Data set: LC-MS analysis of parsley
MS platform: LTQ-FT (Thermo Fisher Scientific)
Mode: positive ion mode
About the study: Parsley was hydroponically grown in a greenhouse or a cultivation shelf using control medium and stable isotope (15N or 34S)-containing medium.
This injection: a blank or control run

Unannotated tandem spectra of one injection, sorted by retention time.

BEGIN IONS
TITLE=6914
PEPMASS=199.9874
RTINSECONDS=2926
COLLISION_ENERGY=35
158.880 100
END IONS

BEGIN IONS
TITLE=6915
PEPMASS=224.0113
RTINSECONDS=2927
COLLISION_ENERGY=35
182.918 100
207.024 12
165.070 8
205.186 5
208.045 5
179.958 4
153.127 4
206.130 3
END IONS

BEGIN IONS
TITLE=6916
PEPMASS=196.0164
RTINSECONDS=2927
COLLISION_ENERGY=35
137.996 100
154.979 69
139.015 14
184.129 9
178.169 9
177.108 6
151.179 6
88.976 6
133.146 5
152.041 5
END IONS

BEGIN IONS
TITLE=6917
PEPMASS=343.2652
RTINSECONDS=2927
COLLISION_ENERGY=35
325.263 100
324.353 10
267.139 5
302.056 5
326.195 3
297.307 3
END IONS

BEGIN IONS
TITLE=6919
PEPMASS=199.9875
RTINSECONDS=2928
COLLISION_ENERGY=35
158.859 100
END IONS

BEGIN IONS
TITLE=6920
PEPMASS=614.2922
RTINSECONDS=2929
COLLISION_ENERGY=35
595.899 100
470.321 88
572.689 85
596.721 83
567.641 83
571.132 54
552.267 51
589.290 42
558.856 36
606.798 30
403.269 28
548.580 28
416.915 28
604.391 27
392.152 24
568.309 23
575.513 20
594.439 20
577.748 19
539.106 18
576.471 18
464.335 18
END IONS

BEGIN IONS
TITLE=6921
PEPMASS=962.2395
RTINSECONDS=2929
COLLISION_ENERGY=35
943.647 100
670.460 60
337.359 55
657.473 50
889.905 50
918.666 22
907.716 15
END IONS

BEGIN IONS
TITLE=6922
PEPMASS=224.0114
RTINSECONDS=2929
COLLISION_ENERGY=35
182.967 100
207.138 24
208.037 12
153.114 6
151.978 6
206.081 4
209.040 4
END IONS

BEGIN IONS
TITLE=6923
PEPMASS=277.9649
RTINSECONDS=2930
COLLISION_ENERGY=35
235.224 100
237.042 87
260.223 31
241.258 9
234.094 7
257.264 6
177.021 6
189.091 6
153.963 6
231.139 4
202.959 4
187.124 3
261.884 3
END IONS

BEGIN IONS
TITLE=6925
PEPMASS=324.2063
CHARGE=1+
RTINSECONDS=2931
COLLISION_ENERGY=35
268.200 100
212.113 3
END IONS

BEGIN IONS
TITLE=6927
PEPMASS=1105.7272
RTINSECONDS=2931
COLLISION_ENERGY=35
1071.126 100
1059.341 39
1062.528 34
END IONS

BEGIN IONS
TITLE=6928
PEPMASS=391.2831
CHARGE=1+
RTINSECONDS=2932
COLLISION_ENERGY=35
374.096 100
149.047 88
375.208 56
278.722 54
279.976 50
351.052 45
149.993 40
167.015 38
329.281 19
377.186 12
302.888 9
347.257 9
353.753 9
142.989 7
168.186 7
231.862 7
211.148 7
241.237 7
343.331 6
370.800 5
306.135 5
175.053 4
END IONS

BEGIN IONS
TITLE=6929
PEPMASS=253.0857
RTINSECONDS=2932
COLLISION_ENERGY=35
235.185 100
212.037 33
151.051 26
225.164 25
175.008 20
197.082 20
207.135 10
236.969 10
238.162 9
224.243 7
195.093 7
230.064 7
105.137 6
81.025 5
119.055 5
120.872 5
137.039 5
177.078 5
153.086 5
185.126 4
231.924 4
191.248 4
END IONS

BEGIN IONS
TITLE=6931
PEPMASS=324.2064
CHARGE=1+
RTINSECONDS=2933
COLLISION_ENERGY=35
268.154 100
212.131 3
END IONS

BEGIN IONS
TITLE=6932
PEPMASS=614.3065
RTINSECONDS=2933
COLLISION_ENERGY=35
595.888 100
568.133 63
572.772 21
463.187 19
606.239 18
493.960 13
552.473 10
309.311 9
478.826 9
578.032 8
500.868 7
609.793 7
177.057 7
509.471 5
593.557 5
589.913 4
452.055 4
542.143 4
526.678 3
END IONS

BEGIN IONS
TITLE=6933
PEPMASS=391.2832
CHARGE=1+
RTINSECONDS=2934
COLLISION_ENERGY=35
149.030 100
149.976 81
374.102 64
167.042 34
168.105 31
375.155 20
279.005 18
261.045 17
279.973 14
299.093 12
212.947 9
313.111 9
345.763 8
261.778 7
351.071 7
364.202 7
356.332 6
183.050 6
357.116 6
221.035 6
274.162 4
351.962 3
END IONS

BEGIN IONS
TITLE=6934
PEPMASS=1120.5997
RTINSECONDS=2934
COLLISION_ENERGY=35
1100.029 100
1077.657 21
1083.290 19
878.229 17
858.415 13
1074.312 10
END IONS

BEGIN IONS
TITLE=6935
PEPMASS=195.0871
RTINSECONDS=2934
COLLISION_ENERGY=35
138.093 100
177.005 19
153.964 15
89.022 15
151.045 11
132.955 11
163.176 5
134.953 4
167.019 3
END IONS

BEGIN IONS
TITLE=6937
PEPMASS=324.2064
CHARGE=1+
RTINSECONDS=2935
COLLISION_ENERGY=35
268.168 100
END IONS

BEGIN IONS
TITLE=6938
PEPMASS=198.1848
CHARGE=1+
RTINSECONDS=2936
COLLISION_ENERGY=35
83.066 100
97.047 95
121.035 51
94.961 51
68.948 51
106.983 47
81.094 46
111.068 36
156.997 31
180.088 31
114.112 29
93.052 29
128.125 28
78.985 25
100.093 23
72.059 23
124.941 22
86.054 17
66.983 13
108.994 13
71.062 11
138.079 10
END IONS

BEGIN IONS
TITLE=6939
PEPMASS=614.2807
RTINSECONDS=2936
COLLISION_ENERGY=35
596.065 100
570.364 27
547.759 23
568.140 22
573.285 16
601.485 16
592.383 14
324.144 13
571.096 13
582.517 13
329.966 12
575.855 12
362.996 11
596.787 10
600.854 10
466.353 10
569.023 8
331.960 8
580.003 8
561.221 8
520.002 7
328.019 6
END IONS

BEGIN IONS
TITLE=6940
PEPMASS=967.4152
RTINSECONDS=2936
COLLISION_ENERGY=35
948.806 100
947.725 72
965.692 39
542.980 38
920.474 31
950.508 26
848.509 15
869.922 12
792.681 11
END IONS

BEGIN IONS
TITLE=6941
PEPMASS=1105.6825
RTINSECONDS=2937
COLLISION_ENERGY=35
1045.221 100
1102.709 44
951.794 42
END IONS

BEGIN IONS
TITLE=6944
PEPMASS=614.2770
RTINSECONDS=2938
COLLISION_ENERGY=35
572.856 100
595.864 74
596.872 53
607.815 33
583.184 30
612.457 21
405.676 20
560.800 17
359.384 16
587.530 16
209.143 13
488.129 12
541.533 12
578.110 12
597.574 11
585.982 7
411.248 6
599.287 4
END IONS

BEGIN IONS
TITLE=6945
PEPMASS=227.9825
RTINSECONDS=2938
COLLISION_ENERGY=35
186.923 100
210.162 7
END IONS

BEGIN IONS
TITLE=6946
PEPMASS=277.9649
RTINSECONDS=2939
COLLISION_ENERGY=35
236.987 100
235.273 60
259.233 22
260.208 21
266.034 15
232.163 11
231.081 10
261.019 9
234.069 6
219.035 4
180.914 4
145.187 4
222.274 3
262.105 3
94.999 3
163.088 3
END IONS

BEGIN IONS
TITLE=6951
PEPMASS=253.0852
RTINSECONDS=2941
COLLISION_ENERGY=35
150.963 100
235.205 82
225.159 70
212.006 49
165.041 19
210.067 14
238.073 13
239.144 12
195.132 12
207.177 12
185.159 12
217.049 12
197.051 11
157.080 10
244.250 9
229.763 8
159.062 8
128.871 8
174.888 8
97.075 8
172.938 7
210.770 7
END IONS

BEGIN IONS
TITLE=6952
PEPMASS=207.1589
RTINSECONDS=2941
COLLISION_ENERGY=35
151.080 100
133.050 64
145.037 33
89.049 18
189.223 14
166.010 9
161.152 5
101.008 3
END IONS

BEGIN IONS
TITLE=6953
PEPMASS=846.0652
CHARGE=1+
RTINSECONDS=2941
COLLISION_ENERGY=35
828.492 100
814.622 71
546.136 51
695.500 41
770.202 40
843.163 38
801.445 28
830.539 18
808.245 11
821.069 11
497.550 10
799.481 8
829.370 7
END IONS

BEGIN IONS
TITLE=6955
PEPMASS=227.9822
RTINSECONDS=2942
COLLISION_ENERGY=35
186.932 100
END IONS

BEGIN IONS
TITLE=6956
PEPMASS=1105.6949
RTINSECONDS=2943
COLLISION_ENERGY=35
997.845 100
897.363 79
1088.752 69
END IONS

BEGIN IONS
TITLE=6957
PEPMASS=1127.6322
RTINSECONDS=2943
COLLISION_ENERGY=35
1109.415 100
1099.735 92
1082.806 25
1033.422 15
END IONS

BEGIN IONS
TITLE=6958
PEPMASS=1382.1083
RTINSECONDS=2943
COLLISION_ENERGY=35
842.641 100
END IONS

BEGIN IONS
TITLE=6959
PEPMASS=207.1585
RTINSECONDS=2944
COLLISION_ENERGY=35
151.063 100
133.063 47
145.078 27
88.992 18
189.106 11
165.942 6
179.134 3
END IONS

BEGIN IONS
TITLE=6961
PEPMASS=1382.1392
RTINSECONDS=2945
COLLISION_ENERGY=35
1355.205 100
1346.477 17
END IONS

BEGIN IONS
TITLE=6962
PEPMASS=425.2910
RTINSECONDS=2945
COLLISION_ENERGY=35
407.140 100
383.855 32
408.140 26
401.706 14
379.036 11
389.266 11
408.848 10
404.390 10
392.727 8
251.219 8
419.164 7
301.142 6
366.860 5
281.268 5
322.974 5
353.768 5
400.000 4
403.341 4
229.992 3
380.177 3
END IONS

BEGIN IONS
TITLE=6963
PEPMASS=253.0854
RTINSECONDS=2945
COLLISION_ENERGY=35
235.127 100
151.042 68
195.150 33
225.226 32
177.058 22
197.123 21
212.120 21
217.071 20
207.067 16
238.226 15
175.106 15
234.193 14
152.091 12
139.058 12
210.987 11
158.851 10
193.208 10
237.167 9
224.220 8
133.118 7
153.190 7
128.161 7
END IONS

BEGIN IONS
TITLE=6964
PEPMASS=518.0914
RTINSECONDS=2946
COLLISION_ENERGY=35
476.803 100
508.883 57
496.877 40
412.151 36
494.997 32
502.241 30
474.354 29
500.651 25
268.243 25
337.050 21
453.004 20
483.175 19
455.145 17
288.998 16
442.295 16
503.158 14
427.250 13
506.234 12
441.661 10
382.007 10
443.708 10
459.304 9
END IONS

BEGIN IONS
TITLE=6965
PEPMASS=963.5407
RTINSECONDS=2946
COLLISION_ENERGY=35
865.288 100
945.561 59
944.632 47
908.540 36
790.404 34
END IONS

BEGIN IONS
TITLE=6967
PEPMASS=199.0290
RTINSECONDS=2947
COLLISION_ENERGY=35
157.887 100
97.011 21
83.069 20
107.041 13
121.127 13
80.983 11
93.014 11
95.093 10
69.073 10
111.096 9
114.012 8
99.985 8
181.073 7
125.080 5
128.107 5
79.011 5
180.207 4
109.122 4
83.949 3
86.017 3
163.019 3
98.089 3
END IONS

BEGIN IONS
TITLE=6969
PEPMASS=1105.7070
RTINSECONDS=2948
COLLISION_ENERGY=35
1014.046 100
1087.392 75
1059.627 23
603.499 12
END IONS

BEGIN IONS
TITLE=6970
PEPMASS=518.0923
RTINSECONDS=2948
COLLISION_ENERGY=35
300.050 100
500.104 92
501.099 78
443.097 55
276.060 52
428.264 42
511.203 40
416.374 40
472.211 40
494.767 39
402.101 38
474.221 36
464.188 36
475.956 32
246.121 26
433.136 25
407.409 25
434.857 22
477.174 20
481.178 19
446.775 15
415.262 14
END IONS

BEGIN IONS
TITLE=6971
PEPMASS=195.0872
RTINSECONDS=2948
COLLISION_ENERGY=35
138.105 100
177.011 18
89.027 13
133.039 9
153.996 9
151.114 7
174.218 5
135.120 4
END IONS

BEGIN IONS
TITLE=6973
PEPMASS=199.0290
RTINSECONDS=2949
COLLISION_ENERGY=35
157.896 100
83.022 19
97.080 18
107.021 13
69.010 10
121.104 9
95.053 9
81.039 9
93.047 9
111.108 9
100.053 7
128.146 6
125.108 6
113.977 5
72.080 5
181.113 4
96.115 4
139.012 4
79.054 4
67.026 4
135.150 3
END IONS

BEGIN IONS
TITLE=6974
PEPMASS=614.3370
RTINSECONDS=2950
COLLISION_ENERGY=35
572.619 100
545.908 64
596.095 60
584.296 59
297.241 46
488.003 40
559.001 38
461.060 36
553.648 32
458.258 30
551.975 25
580.487 24
592.455 21
588.658 17
569.987 12
576.343 12
568.707 11
578.742 10
506.218 10
589.536 9
541.380 9
END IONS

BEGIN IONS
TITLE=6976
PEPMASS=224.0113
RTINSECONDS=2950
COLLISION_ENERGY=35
182.880 100
207.071 18
208.083 11
153.130 8
206.060 6
200.905 6
205.157 6
152.174 5
180.117 3
END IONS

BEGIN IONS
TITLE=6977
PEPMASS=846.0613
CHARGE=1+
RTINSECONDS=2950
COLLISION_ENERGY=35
829.240 100
812.927 57
827.882 39
719.562 31
771.939 5
END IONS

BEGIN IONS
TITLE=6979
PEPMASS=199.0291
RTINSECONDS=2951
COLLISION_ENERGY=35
157.914 100
97.043 24
83.071 19
121.090 17
107.016 15
80.935 13
95.044 11
93.064 11
68.961 11
111.036 9
114.086 7
100.092 6
128.076 6
85.954 6
72.010 6
78.989 6
181.124 5
156.177 4
180.182 4
125.044 4
109.106 3
142.147 3
END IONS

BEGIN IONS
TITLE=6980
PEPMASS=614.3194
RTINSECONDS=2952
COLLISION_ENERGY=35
596.115 100
605.138 60
597.325 35
465.843 20
584.489 15
549.058 14
567.688 12
578.378 10
585.365 9
240.846 8
509.431 8
243.269 7
590.187 7
359.126 7
264.872 6
532.662 6
287.335 5
456.145 5
542.916 4
531.958 4
464.331 4
447.525 4
END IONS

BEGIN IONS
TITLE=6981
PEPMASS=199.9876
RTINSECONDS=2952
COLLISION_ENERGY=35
158.935 100
END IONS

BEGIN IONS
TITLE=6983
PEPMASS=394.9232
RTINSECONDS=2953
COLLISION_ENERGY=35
377.009 100
339.136 19
382.416 14
130.971 13
359.124 10
250.911 10
351.781 8
232.153 7
325.096 6
373.905 6
385.660 6
277.769 6
331.320 5
351.067 5
379.036 5
193.112 5
388.438 5
249.227 4
265.188 4
349.343 4
350.199 4
293.134 4
END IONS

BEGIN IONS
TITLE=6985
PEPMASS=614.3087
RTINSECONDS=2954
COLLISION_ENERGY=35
595.930 100
570.246 57
590.186 53
587.956 51
560.242 50
601.396 36
568.063 31
512.524 30
572.847 28
355.031 27
561.868 26
373.199 26
558.765 25
594.024 25
583.435 22
577.933 20
383.474 20
407.279 20
564.991 16
591.145 14
579.160 13
460.699 12
END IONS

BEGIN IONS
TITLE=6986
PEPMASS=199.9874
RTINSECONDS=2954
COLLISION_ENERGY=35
158.962 100
158.199 5
END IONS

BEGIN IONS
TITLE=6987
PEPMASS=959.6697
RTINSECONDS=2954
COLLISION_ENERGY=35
913.096 100
941.576 53
944.604 43
950.435 38
800.343 25
888.216 14
END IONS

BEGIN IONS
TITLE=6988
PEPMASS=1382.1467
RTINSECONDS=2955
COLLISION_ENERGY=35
804.943 100
END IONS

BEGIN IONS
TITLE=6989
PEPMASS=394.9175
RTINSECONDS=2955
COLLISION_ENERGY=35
377.332 100
376.361 45
349.191 23
373.973 16
335.291 16
351.820 13
307.162 10
363.024 10
370.783 10
321.054 10
353.245 9
382.891 8
367.232 8
292.816 7
173.193 7
353.932 7
332.987 7
149.938 6
147.046 6
371.773 5
282.960 5
312.058 4
END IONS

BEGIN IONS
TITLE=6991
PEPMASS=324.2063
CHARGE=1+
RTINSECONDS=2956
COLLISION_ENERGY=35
268.178 100
END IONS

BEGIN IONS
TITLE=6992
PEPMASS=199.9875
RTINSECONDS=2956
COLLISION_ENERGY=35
158.852 100
END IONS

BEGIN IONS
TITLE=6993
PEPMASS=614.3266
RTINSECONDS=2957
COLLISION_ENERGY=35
596.232 100
570.650 63
568.536 36
488.228 29
469.229 19
534.359 19
554.610 17
597.008 17
576.735 16
578.064 15
577.354 14
560.991 14
587.841 13
555.546 10
407.098 8
585.658 8
386.071 7
603.938 5
567.921 5
542.207 5
509.346 5
365.255 4
END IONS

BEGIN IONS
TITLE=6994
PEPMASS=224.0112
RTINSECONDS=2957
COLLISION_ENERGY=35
182.893 100
206.972 19
208.099 12
200.856 9
205.142 7
153.066 6
152.040 4
164.905 4
196.225 3
125.079 3
107.082 3
END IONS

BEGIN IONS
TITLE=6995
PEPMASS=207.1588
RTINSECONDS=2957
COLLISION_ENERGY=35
151.036 100
133.064 37
145.054 33
88.996 21
189.119 12
165.854 7
161.009 3
END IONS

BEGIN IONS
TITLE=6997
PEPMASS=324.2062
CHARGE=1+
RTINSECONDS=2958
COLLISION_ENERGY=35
268.193 100
212.039 4
END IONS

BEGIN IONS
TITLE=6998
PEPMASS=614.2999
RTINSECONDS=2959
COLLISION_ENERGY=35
596.122 100
599.423 52
596.899 34
578.145 33
573.302 29
586.703 27
413.489 27
515.843 27
567.891 26
538.818 22
600.407 21
554.266 21
575.952 16
540.130 12
524.236 10
553.138 10
545.730 9
549.807 9
175.084 8
497.028 8
529.995 7
412.377 6
END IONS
